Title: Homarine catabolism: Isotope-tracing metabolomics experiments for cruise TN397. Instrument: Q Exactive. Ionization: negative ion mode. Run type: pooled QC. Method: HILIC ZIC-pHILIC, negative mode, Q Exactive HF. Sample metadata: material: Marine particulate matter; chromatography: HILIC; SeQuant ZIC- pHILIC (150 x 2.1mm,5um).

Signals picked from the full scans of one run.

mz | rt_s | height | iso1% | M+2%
136.9391 | 1358 | 7.0e4 | - | -
162.0778 | 1358 | 6.7e4 | - | -
218.0681 | 1358 | 6.1e4 | - | -
61.0174 | 1359 | 3.2e5 | - | -
185.0463 | 1359 | 4.6e4 | - | -
61.0270 | 1360 | 8.7e4 | - | -
121.0397 | 1361 | 4.6e5 | - | -
157.0512 | 1361 | 3.6e5 | - | -
175.0619 | 1361 | 3.6e5 | - | -
160.0509 | 1361 | 2.7e5 | - | -
138.0663 | 1361 | 2.6e5 | - | -
164.0458 | 1361 | 1.9e5 | - | -
120.0193 | 1361 | 1.9e5 | - | -
61.0088 | 1361 | 1.6e5 | - | -
94.0035 | 1361 | 1.5e5 | - | -
137.0459 | 1361 | 1.4e5 | - | -
202.0730 | 1361 | 1.3e5 | - | -
151.0617 | 1361 | 1.1e5 | - | -
180.0772 | 1361 | 9.0e4 | - | -
117.0447 | 1361 | 8.7e4 | - | -
165.0408 | 1361 | 8.7e4 | - | -
185.0826 | 1361 | 7.4e4 | - | -
199.0620 | 1361 | 7.1e4 | - | -
126.0186 | 1361 | 6.9e4 | - | -
176.0823 | 1361 | 6.6e4 | - | -
93.0194 | 1361 | 6.3e4 | - | -
196.0624 | 1361 | 6.2e4 | - | -
183.0670 | 1361 | 6.1e4 | - | -
96.0192 | 1361 | 6.1e4 | - | -
147.0555 | 1361 | 6.0e4 | - | -
230.1047 | 1361 | 5.5e4 | - | -
156.0406 | 1361 | 5.4e4 | - | -
182.0564 | 1361 | 5.1e4 | - | -
172.0510 | 1361 | 4.9e4 | - | -
96.0317 | 1361 | 4.9e4 | - | -
125.0710 | 1361 | 4.7e4 | - | -
99.0553 | 1361 | 4.7e4 | - | -
164.0651 | 1361 | 4.6e4 | - | -
94.0399 | 1362 | 7.9e4 | - | -
191.0933 | 1362 | 7.6e4 | - | -
76.9901 | 1363 | 3.1e5 | - | -
80.0242 | 1363 | 5.3e4 | - | -
84.0192 | 1364 | 2.6e5 | - | -
166.0615 | 1364 | 2.2e5 | - | -
152.0457 | 1364 | 2.0e5 | - | -
127.0503 | 1364 | 1.6e5 | - | -
228.0887 | 1364 | 7.0e4 | - | -
177.0411 | 1364 | 6.9e4 | - | -
146.0544 | 1364 | 6.8e4 | - | -
176.0572 | 1364 | 6.2e4 | - | -
112.0505 | 1364 | 5.1e4 | - | -
135.0384 | 1364 | 5.0e4 | - | -
122.0714 | 1364 | 4.8e4 | - | -
180.0408 | 1364 | 4.3e4 | - | -
113.0234 | 1366 | 4.9e4 | - | -
61.0020 | 1368 | 2.1e5 | - | -
214.0806 | 1368 | 8.1e4 | - | -
199.1700 | 1368 | 4.2e4 | - | -
214.0810 | 1369 | 1.1e5 | - | -
61.0271 | 1369 | 8.5e4 | - | -
176.0459 | 1370 | 7.6e4 | - | -
176.0824 | 1370 | 4.4e4 | - | -
76.9901 | 1372 | 3.4e5 | - | -
168.0408 | 1372 | 5.4e4 | - | -
96.0080 | 1375 | 2.1e5 | - | -
152.0458 | 1375 | 1.9e5 | - | -
149.0348 | 1375 | 7.6e4 | - | -
83.9930 | 1375 | 6.1e4 | - | -
137.0540 | 1375 | 5.7e4 | - | -
96.0444 | 1375 | 4.8e4 | - | -
108.0273 | 1375 | 4.5e4 | - | -
133.0398 | 1376 | 1.3e5 | - | -
155.0454 | 1376 | 6.0e4 | - | -
118.0036 | 1376 | 5.6e4 | - | -
207.9529 | 1377 | 6.3e4 | - | -
107.0372 | 1378 | 4.2e4 | - | -
61.0050 | 1380 | 6.9e4 | - | -
272.9245 | 1382 | 4.9e4 | - | -
263.9119 | 1384 | 4.3e4 | - | -
208.9496 | 1385 | 6.5e4 | - | -
66.0085 | 1386 | 4.1e5 | - | -
201.0778 | 1386 | 4.5e4 | - | -
192.9719 | 1387 | 8.2e4 | - | -
150.9586 | 1388 | 8.7e4 | - | -
68.0243 | 1389 | 4.8e4 | - | -
61.0269 | 1390 | 7.2e4 | - | -
211.9114 | 1394 | 4.7e4 | - | -
76.9868 | 1396 | 3.8e5 | - | -
61.0359 | 1397 | 8.9e4 | - | -
191.9751 | 1397 | 6.7e4 | - | -
134.9809 | 1398 | 1.8e5 | - | -
61.0038 | 1398 | 6.5e4 | - | -
92.0205 | 1398 | 5.8e4 | - | -
199.1700 | 1398 | 4.8e4 | - | -
263.9119 | 1399 | 4.5e4 | - | -
214.0815 | 1403 | 7.4e4 | - | -
61.0015 | 1407 | 2.9e5 | - | -
94.9919 | 1408 | 2.9e5 | - | -
96.9590 | 1409 | 4.4e5 | - | -
167.0568 | 1409 | 4.7e4 | - | -
61.0040 | 1410 | 6.1e4 | - | -
117.0031 | 1410 | 4.5e4 | - | -
61.0271 | 1412 | 9.3e4 | - | -
272.9246 | 1412 | 4.8e4 | - | -
200.0574 | 1412 | 4.6e4 | - | -
101.0345 | 1413 | 1.5e5 | - | -
157.0113 | 1413 | 6.7e4 | - | -
112.0029 | 1413 | 6.1e4 | - | -
214.0805 | 1414 | 9.4e4 | - | -
188.0573 | 1414 | 4.3e4 | - | -
61.1152 | 1415 | 1.9e5 | - | -
68.0242 | 1415 | 6.7e4 | - | -
115.0291 | 1415 | 4.8e4 | - | -
93.0191 | 1415 | 4.3e4 | - | -
92.0494 | 1417 | 1.8e5 | - | -
172.0068 | 1417 | 7.2e4 | - | -
76.9902 | 1418 | 4.6e5 | - | -
101.0597 | 1418 | 3.2e5 | - | -
207.0884 | 1418 | 4.4e4 | - | -
95.0603 | 1419 | 5.2e4 | - | -
141.0660 | 1419 | 4.8e4 | - | -
121.0285 | 1420 | 3.1e5 | - | -
119.0604 | 1420 | 5.1e4 | - | -
138.9135 | 1420 | 4.3e4 | - | -
116.0243 | 1421 | 1.5e5 | - | -
80.0242 | 1421 | 5.7e4 | - | -
176.0573 | 1421 | 5.5e4 | - | -
119.0353 | 1421 | 5.2e4 | - | -
96.9590 | 1422 | 2.4e5 | - | -
93.0195 | 1422 | 6.9e4 | - | -
108.0386 | 1422 | 5.4e4 | - | -
156.9076 | 1422 | 4.6e4 | - | -
138.0299 | 1423 | 2.4e5 | - | -
139.0504 | 1423 | 2.0e5 | - | -
100.0029 | 1423 | 1.7e5 | - | -
110.0368 | 1424 | 4.9e4 | - | -
114.0186 | 1425 | 3.0e5 | - | -
191.0933 | 1425 | 5.3e4 | - | -
114.0550 | 1425 | 4.5e4 | - | -
94.9919 | 1426 | 2.8e5 | - | -
76.9688 | 1426 | 5.0e4 | - | -
116.0787 | 1427 | 5.4e4 | - | -
189.0413 | 1427 | 5.2e4 | - | -
106.0161 | 1428 | 4.7e4 | - | -
122.0431 | 1428 | 4.5e4 | - | -
127.0391 | 1429 | 4.6e4 | - | -
227.0575 | 1430 | 7.0e4 | - | -
61.0368 | 1430 | 6.2e4 | - | -
121.0285 | 1431 | 3.2e5 | - | -
142.0613 | 1431 | 4.6e4 | - | -
135.0667 | 1432 | 4.8e4 | - | -
87.0269 | 1432 | 4.8e4 | - | -
130.0401 | 1433 | 2.6e5 | - | -
93.0083 | 1434 | 4.2e5 | - | -
100.0029 | 1434 | 2.5e5 | - | -
218.0681 | 1434 | 5.3e4 | - | -
214.0802 | 1435 | 6.6e4 | - | -
119.0240 | 1437 | 3.7e5 | - | -
88.0029 | 1437 | 1.8e5 | - | -
61.0360 | 1437 | 9.5e4 | - | -
144.0293 | 1437 | 4.7e4 | - | -
195.0520 | 1438 | 4.6e4 | - | -
120.9713 | 1439 | 4.5e4 | - | -
192.0775 | 1441 | 5.2e4 | - | -
190.9182 | 1443 | 5.1e4 | - | -
100.9981 | 1444 | 5.3e4 | - | -
216.0889 | 1445 | 5.4e4 | - | -
98.0429 | 1445 | 5.0e4 | - | -
114.0298 | 1445 | 4.7e4 | - | -
121.0285 | 1446 | 3.1e5 | - | -
61.0088 | 1446 | 1.6e5 | - | -
61.0430 | 1446 | 4.7e4 | - | -
198.0781 | 1446 | 4.5e4 | - | -
117.0546 | 1447 | 4.5e4 | - | -
130.0136 | 1448 | 6.4e4 | - | -
138.9134 | 1448 | 5.0e4 | - | -
226.8721 | 1448 | 4.5e4 | - | -
118.0037 | 1449 | 4.8e4 | - | -
128.0091 | 1449 | 4.8e4 | - | -
109.0226 | 1449 | 4.2e4 | - | -
76.9902 | 1450 | 4.5e5 | - | -
138.0663 | 1450 | 1.8e5 | - | -
61.0045 | 1450 | 8.9e4 | - | -
61.0361 | 1450 | 7.9e4 | - | -
108.0386 | 1450 | 5.3e4 | - | -
121.0033 | 1450 | 5.0e4 | - | -
114.0549 | 1450 | 4.6e4 | - | -
207.9528 | 1450 | 4.5e4 | - | -
121.0285 | 1451 | 3.0e5 | - | -
172.0510 | 1451 | 5.7e4 | - | -
153.0410 | 1451 | 5.5e4 | - | -
199.0620 | 1451 | 4.9e4 | - | -
143.1068 | 1452 | 3.6e5 | - | -
61.0276 | 1452 | 8.6e4 | - | -
142.0613 | 1452 | 7.0e4 | - | -
143.0705 | 1452 | 6.2e4 | - | -
61.0368 | 1452 | 6.1e4 | - | -
80.0130 | 1452 | 5.7e4 | - | -
96.9763 | 1453 | 4.9e4 | - | -
151.0391 | 1453 | 4.6e4 | - | -
68.0242 | 1455 | 6.3e4 | - | -
159.0405 | 1455 | 4.4e4 | - | -
124.0141 | 1456 | 1.1e5 | - | -
147.0555 | 1456 | 5.3e4 | - | -
119.0604 | 1456 | 4.9e4 | - | -
115.0502 | 1457 | 1.2e5 | - | -
190.0730 | 1457 | 6.9e4 | - | -
117.0546 | 1457 | 4.2e4 | - | -
94.0287 | 1458 | 4.4e5 | - | -
149.0460 | 1458 | 2.7e5 | - | -
98.0348 | 1458 | 2.6e5 | - | -
107.0433 | 1458 | 2.4e5 | - | -
112.0393 | 1458 | 2.2e5 | - | -
143.0453 | 1458 | 1.5e5 | - | -
129.0547 | 1458 | 9.8e4 | - | -
163.0506 | 1458 | 5.6e4 | - | -
98.0429 | 1458 | 5.0e4 | - | -
87.0269 | 1458 | 4.8e4 | - | -
176.0572 | 1458 | 4.5e4 | - | -
172.9762 | 1458 | 5.3e4 | - | -
192.0773 | 1458 | 5.1e4 | - | -
135.0667 | 1458 | 5.0e4 | - | -
111.0078 | 1459 | 5.1e4 | - | -
172.0067 | 1459 | 4.8e4 | - | -
114.0186 | 1460 | 4.5e5 | - | -
126.0298 | 1460 | 2.2e5 | - | -
75.0188 | 1460 | 7.7e4 | - | -
106.0160 | 1460 | 6.2e4 | - | -
115.0291 | 1460 | 5.9e4 | - | -
218.0681 | 1460 | 5.8e4 | - | -
112.0267 | 1460 | 5.7e4 | - | -
100.0393 | 1461 | 2.4e5 | - | -
89.0133 | 1461 | 1.7e5 | - | -
92.0324 | 1461 | 1.2e5 | - | -
96.0192 | 1461 | 1.2e5 | - | -
169.0612 | 1461 | 5.3e4 | - | -
111.9879 | 1461 | 5.2e4 | - | -
196.0723 | 1461 | 5.0e4 | - | -
112.0222 | 1461 | 4.7e4 | - | -
121.0285 | 1462 | 3.2e5 | - | -
66.0165 | 1463 | 5.0e4 | - | -
166.0252 | 1464 | 5.7e4 | - | -
195.0520 | 1464 | 4.6e4 | - | -
158.0461 | 1465 | 4.6e4 | - | -
117.0181 | 1468 | 1.3e5 | - | -
84.0443 | 1468 | 5.9e4 | - | -
120.0274 | 1468 | 5.0e4 | - | -
116.0787 | 1468 | 4.7e4 | - | -
94.0367 | 1468 | 4.6e4 | - | -
61.0173 | 1469 | 3.0e5 | - | -
110.0237 | 1469 | 2.9e5 | - | -
101.0345 | 1469 | 2.5e5 | - | -
106.0155 | 1469 | 5.1e4 | - | -
68.0242 | 1469 | 5.0e4 | - | -
95.0603 | 1469 | 4.9e4 | - | -
133.0591 | 1470 | 6.3e4 | - | -
147.0555 | 1470 | 4.2e4 | - | -
111.0440 | 1470 | 6.2e4 | - | -
157.0113 | 1470 | 6.2e4 | - | -
123.0077 | 1470 | 5.9e4 | - | -
228.0697 | 1470 | 5.7e4 | - | -
106.0159 | 1470 | 5.0e4 | - | -
61.0271 | 1471 | 9.1e4 | - | -
153.0409 | 1471 | 5.5e4 | - | -
124.0030 | 1471 | 5.4e4 | - | -
115.0026 | 1471 | 4.7e4 | - | -
128.0343 | 1472 | 2.0e5 | - | -
138.0380 | 1472 | 5.1e4 | - | -
169.0611 | 1472 | 5.1e4 | - | -
99.9879 | 1472 | 4.7e4 | - | -
150.0664 | 1473 | 3.5e5 | 11 | -
139.0504 | 1473 | 3.5e5 | - | -
129.0296 | 1473 | 2.4e5 | - | -
75.0187 | 1473 | 6.7e4 | - | -
114.0297 | 1473 | 5.4e4 | - | -
93.0196 | 1474 | 4.9e4 | - | -
176.0653 | 1474 | 4.7e4 | - | -
126.0380 | 1475 | 6.7e4 | - | -
84.0207 | 1475 | 5.2e4 | - | -
159.0404 | 1475 | 4.3e4 | - | -
150.0300 | 1476 | 3.0e5 | - | -
138.9134 | 1476 | 5.3e4 | - | -
132.0292 | 1476 | 4.9e4 | - | -
95.0603 | 1476 | 4.4e4 | - | -
132.9833 | 1477 | 4.7e5 | - | -
123.0190 | 1477 | 3.8e5 | - | -
94.0287 | 1477 | 3.5e5 | - | -
117.0196 | 1477 | 9.9e4 | - | -
126.0663 | 1477 | 6.1e4 | - | -
117.0448 | 1477 | 5.9e4 | - | -
198.0516 | 1477 | 4.2e4 | - | -
105.0447 | 1478 | 4.6e5 | - | -
97.0113 | 1478 | 4.8e4 | - | -
96.9590 | 1479 | 3.8e5 | - | -
106.0159 | 1479 | 5.4e4 | - | -
61.0041 | 1480 | 8.8e4 | - | -
99.0440 | 1480 | 4.8e4 | - | -
76.0028 | 1481 | 3.9e5 | - | -
114.0298 | 1481 | 5.0e4 | - | -
151.0140 | 1481 | 4.9e4 | - | -
61.0006 | 1482 | 4.7e5 | - | -
146.0544 | 1482 | 4.9e4 | - | -
131.0451 | 1482 | 4.9e4 | - | -
63.9613 | 1482 | 4.6e4 | - | -
61.0174 | 1484 | 4.4e5 | - | -
138.0299 | 1484 | 3.6e5 | - | -
208.9496 | 1484 | 4.7e4 | - | -
76.9902 | 1484 | 3.9e5 | - | -
94.9919 | 1484 | 2.9e5 | - | -
108.0386 | 1484 | 4.8e4 | - | -
126.0186 | 1485 | 1.5e5 | - | -
80.0004 | 1485 | 5.1e4 | - | -
114.0549 | 1485 | 4.7e4 | - | -
104.0342 | 1486 | 5.2e4 | - | -
195.0519 | 1487 | 4.8e4 | - | -
184.0722 | 1487 | 4.3e4 | - | -
61.0045 | 1489 | 7.6e4 | - | -
98.0429 | 1489 | 4.8e4 | - | -
135.9441 | 1489 | 4.5e4 | - | -
119.0604 | 1489 | 4.3e4 | - | -
122.0430 | 1490 | 5.4e4 | - | -
152.0457 | 1492 | 4.5e5 | - | -
100.0393 | 1492 | 2.5e5 | - | -
169.0611 | 1493 | 5.5e4 | - | -
84.0079 | 1494 | 4.1e5 | - | -
94.0035 | 1494 | 2.3e5 | - | -
141.0296 | 1494 | 2.3e5 | - | -
102.0185 | 1494 | 2.2e5 | - | -
97.0032 | 1494 | 1.9e5 | - | -
109.0032 | 1494 | 1.1e5 | - | -
171.0404 | 1494 | 5.2e4 | - | -
77.0133 | 1494 | 5.2e4 | - | -
132.0293 | 1495 | 5.2e4 | - | -
142.0401 | 1495 | 4.8e4 | - | -
223.0833 | 1495 | 4.3e4 | - | -
114.0379 | 1496 | 5.8e4 | - | -
119.0240 | 1496 | 4.7e5 | - | -
115.0138 | 1496 | 1.8e5 | - | -
159.0404 | 1496 | 4.4e4 | - | -
91.0209 | 1497 | 2.4e5 | - | -
